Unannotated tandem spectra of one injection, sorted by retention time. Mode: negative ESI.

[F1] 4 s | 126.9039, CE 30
strong (>30%): 126.905 127.014

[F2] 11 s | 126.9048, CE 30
strong (>30%): 126.904

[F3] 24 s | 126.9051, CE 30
strong (>30%): 126.905

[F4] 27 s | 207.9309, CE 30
strong (>30%): 122.991

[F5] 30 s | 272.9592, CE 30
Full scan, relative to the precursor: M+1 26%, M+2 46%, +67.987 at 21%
strong (>30%): 114.988

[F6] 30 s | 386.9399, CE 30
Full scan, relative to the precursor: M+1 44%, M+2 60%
strong (>30%): 158.978 114.988

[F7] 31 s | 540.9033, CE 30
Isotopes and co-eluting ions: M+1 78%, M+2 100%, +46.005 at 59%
strong (>30%): 158.978 114.988

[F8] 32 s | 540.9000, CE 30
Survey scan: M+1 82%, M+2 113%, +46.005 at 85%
strong (>30%): 158.978 114.988
medium (5-30%): 244.963 429.980

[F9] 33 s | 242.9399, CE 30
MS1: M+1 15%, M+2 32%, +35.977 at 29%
strong (>30%): 114.988

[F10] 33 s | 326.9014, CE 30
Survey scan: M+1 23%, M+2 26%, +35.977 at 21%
strong (>30%): 114.989
medium (5-30%): 158.978 130.983

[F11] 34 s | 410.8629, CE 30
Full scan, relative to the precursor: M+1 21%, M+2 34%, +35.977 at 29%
strong (>30%): 158.978 114.988
weak (<5%): 193.889

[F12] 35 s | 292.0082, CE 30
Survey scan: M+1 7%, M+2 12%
strong (>30%): 191.056
medium (5-30%): 173.043
weak (<5%): 109.030 111.045 127.040 191.136

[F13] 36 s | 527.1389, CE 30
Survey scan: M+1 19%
strong (>30%): 185.022
medium (5-30%): 110.985 152.996
weak (<5%): 185.107 185.829 185.093

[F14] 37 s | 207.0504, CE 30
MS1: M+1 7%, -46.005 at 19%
strong (>30%): 108.021 129.017 101.024 109.028

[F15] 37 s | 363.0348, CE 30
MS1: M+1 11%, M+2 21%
strong (>30%): 191.056 111.008 115.003 133.014

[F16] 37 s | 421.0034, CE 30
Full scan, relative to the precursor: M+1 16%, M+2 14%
strong (>30%): 111.008 191.057 191.020
medium (5-30%): 129.018
weak (<5%): 173.009

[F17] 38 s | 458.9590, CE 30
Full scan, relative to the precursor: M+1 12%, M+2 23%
strong (>30%): 111.009 191.019
medium (5-30%): 191.056 129.018
weak (<5%): 174.866

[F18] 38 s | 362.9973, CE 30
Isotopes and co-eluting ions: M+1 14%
strong (>30%): 111.009 133.013 115.002
medium (5-30%): 191.020 191.057 129.018

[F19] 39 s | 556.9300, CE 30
strong (>30%): 191.019
medium (5-30%): 111.009 129.019

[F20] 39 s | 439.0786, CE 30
strong (>30%): 185.022

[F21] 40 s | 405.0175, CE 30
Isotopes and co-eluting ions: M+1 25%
strong (>30%): 196.994 125.009 168.998 111.010
medium (5-30%): 167.019

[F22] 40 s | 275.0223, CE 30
strong (>30%): 115.003 159.010

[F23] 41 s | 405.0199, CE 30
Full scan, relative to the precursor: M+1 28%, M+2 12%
strong (>30%): 196.994 125.008 111.008 168.999
medium (5-30%): 229.060 167.019 154.978

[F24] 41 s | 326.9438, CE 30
strong (>30%): 111.008
medium (5-30%): 191.054 191.023 129.020

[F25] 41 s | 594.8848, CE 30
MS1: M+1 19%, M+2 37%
strong (>30%): 191.019 111.009

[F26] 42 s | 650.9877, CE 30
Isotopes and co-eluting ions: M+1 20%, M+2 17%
strong (>30%): 191.020
medium (5-30%): 111.009 458.962

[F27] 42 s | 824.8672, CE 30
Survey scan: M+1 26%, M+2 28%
strong (>30%): 496.915 632.843

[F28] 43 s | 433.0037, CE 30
strong (>30%): 111.008 191.019

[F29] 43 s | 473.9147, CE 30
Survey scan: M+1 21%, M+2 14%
strong (>30%): 212.988

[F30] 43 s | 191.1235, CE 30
strong (>30%): 111.008
weak (<5%): 127.040 109.030 111.073 108.021 111.064

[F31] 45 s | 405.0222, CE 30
strong (>30%): 125.009 196.995 111.008 169.000 191.018
medium (5-30%): 167.021 211.009 231.037

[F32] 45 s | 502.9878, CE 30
strong (>30%): 206.947 196.994
medium (5-30%): 111.010 301.044

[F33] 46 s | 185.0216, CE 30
strong (>30%): 110.984

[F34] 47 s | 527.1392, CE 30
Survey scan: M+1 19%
strong (>30%): 185.022
medium (5-30%): 110.986

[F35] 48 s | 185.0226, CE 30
strong (>30%): 110.985

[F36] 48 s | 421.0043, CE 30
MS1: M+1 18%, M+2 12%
strong (>30%): 111.008 191.019
medium (5-30%): 173.009 129.018

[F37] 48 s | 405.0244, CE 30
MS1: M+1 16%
strong (>30%): 125.009 111.009 196.995 169.000 167.021 191.021
medium (5-30%): 191.055 173.008 229.060 220.995

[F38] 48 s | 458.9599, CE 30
strong (>30%): 191.021 111.008
medium (5-30%): 117.019

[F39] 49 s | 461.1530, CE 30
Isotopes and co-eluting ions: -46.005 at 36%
strong (>30%): 415.148

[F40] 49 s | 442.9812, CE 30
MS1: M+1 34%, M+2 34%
strong (>30%): 191.019

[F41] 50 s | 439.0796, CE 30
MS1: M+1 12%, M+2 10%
strong (>30%): 365.811

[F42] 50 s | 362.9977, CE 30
strong (>30%): 111.008
medium (5-30%): 133.014 191.055

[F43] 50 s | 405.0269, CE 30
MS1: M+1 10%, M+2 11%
strong (>30%): 111.008 196.994 169.000 125.009 191.020 191.056

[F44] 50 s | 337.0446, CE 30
strong (>30%): 111.020

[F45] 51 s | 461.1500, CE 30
strong (>30%): 415.146

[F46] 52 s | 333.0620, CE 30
strong (>30%): 241.013

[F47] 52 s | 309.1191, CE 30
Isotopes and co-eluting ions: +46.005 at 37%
strong (>30%): 169.377

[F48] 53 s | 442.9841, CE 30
strong (>30%): 111.008

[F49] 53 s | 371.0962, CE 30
strong (>30%): 191.056

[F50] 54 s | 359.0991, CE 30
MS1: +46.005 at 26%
strong (>30%): 135.045

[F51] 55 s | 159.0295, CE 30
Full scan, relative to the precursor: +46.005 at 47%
strong (>30%): 116.084

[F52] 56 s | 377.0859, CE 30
strong (>30%): 158.604

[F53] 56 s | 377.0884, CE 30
strong (>30%): 191.055 185.022

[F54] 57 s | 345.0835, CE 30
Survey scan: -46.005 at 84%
strong (>30%): 137.024
medium (5-30%): 121.703

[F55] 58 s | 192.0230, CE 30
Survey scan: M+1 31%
strong (>30%): 165.077

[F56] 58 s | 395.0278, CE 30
strong (>30%): 153.019

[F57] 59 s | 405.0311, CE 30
strong (>30%): 111.008 165.020 206.973

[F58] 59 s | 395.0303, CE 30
strong (>30%): 153.020

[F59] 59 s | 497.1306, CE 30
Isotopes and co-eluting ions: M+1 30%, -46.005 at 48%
strong (>30%): 191.057

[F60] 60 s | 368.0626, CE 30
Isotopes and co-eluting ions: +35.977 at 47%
strong (>30%): 117.174

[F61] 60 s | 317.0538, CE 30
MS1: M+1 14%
strong (>30%): 225.009 317.058

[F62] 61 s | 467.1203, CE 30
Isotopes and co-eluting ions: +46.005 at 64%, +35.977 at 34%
strong (>30%): 153.019

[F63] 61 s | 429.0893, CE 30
strong (>30%): 191.056

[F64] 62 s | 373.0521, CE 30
strong (>30%): 153.019

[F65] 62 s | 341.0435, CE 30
strong (>30%): 153.019 151.003 161.024

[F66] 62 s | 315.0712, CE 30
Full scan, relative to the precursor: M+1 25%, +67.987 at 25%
strong (>30%): 108.020 109.028 153.018

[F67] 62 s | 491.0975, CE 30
strong (>30%): 191.055 185.019 185.025

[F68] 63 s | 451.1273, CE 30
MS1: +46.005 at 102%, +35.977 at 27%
strong (>30%): 289.072

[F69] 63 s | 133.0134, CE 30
strong (>30%): 116.029

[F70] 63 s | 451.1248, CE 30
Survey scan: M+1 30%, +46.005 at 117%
strong (>30%): 245.083

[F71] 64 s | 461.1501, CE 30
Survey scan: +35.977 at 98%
strong (>30%): 359.695

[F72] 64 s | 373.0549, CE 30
strong (>30%): 153.020 151.004

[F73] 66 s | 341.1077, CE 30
strong (>30%): 161.025 153.019

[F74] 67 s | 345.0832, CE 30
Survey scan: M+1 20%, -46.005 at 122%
strong (>30%): 137.024

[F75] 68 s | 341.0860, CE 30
strong (>30%): 161.025 153.017 135.044

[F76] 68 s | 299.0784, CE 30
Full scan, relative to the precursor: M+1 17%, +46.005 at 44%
strong (>30%): 137.024

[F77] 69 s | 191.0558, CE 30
strong (>30%): 111.009

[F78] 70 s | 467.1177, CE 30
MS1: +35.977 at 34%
strong (>30%): 153.020 151.039 125.024

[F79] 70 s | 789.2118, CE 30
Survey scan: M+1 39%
strong (>30%): 517.120 285.043 627.155

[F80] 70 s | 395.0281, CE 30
strong (>30%): 241.004 153.021

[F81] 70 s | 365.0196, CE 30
strong (>30%): 210.990 153.019

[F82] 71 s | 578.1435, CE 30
strong (>30%): 408.083

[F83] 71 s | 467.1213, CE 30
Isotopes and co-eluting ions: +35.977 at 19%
strong (>30%): 153.018

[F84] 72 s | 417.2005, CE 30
strong (>30%): 128.033

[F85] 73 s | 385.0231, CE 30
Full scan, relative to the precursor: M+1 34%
strong (>30%): 153.019

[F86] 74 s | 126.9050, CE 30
strong (>30%): 126.906

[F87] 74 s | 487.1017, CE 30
strong (>30%): 289.073

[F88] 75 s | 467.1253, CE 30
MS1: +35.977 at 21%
strong (>30%): 125.023

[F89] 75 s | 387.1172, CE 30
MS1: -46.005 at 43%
strong (>30%): 153.018

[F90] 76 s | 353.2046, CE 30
strong (>30%): 191.056 135.045
medium (5-30%): 179.035 134.037
weak (<5%): 127.039 161.024 111.044 173.046 137.024

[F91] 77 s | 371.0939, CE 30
strong (>30%): 173.046 132.419

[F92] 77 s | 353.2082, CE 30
strong (>30%): 191.056 135.045 179.035
medium (5-30%): 134.037
weak (<5%): 173.047 127.039 107.050 161.025 155.033 133.028

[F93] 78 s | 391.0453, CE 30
strong (>30%): 135.046 216.992

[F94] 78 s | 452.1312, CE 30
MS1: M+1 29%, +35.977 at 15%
strong (>30%): 290.076 246.086 289.074 245.079

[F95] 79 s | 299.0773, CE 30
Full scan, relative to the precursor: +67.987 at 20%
strong (>30%): 126.903

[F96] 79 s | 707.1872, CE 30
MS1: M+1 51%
strong (>30%): 353.090 191.056
medium (5-30%): 179.034

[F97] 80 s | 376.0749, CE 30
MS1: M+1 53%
strong (>30%): 202.020 179.034
medium (5-30%): 128.806

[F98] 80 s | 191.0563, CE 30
strong (>30%): 111.008

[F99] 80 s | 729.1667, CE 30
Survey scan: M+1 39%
strong (>30%): 375.070

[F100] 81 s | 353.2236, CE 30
strong (>30%): 191.056 135.045 179.035
medium (5-30%): 134.037
weak (<5%): 161.024 127.040 173.046 191.145 135.111 107.050

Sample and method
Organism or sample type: Ipomoea batatas
Acquired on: Shimadzu LCMS-9030
Study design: Leaf metabolite profiles of four sweet potato cultivars grown in a randomized block trial in South Africa were compared by untargeted LC-MS. The aim was to find biochemical differences between cultivars.
Material: leaves
Method: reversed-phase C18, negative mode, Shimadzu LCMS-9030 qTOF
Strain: Bellevue
Extract: 80% methanol
This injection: chromatography: Reversed phase; Shim pack Velox C18 (100 x 2.1 mm, 2.7 um)
Dataset: Metabolomic profiles of sweet potato (Ipomoea batatas) cultivars: Insights into biochemical differences
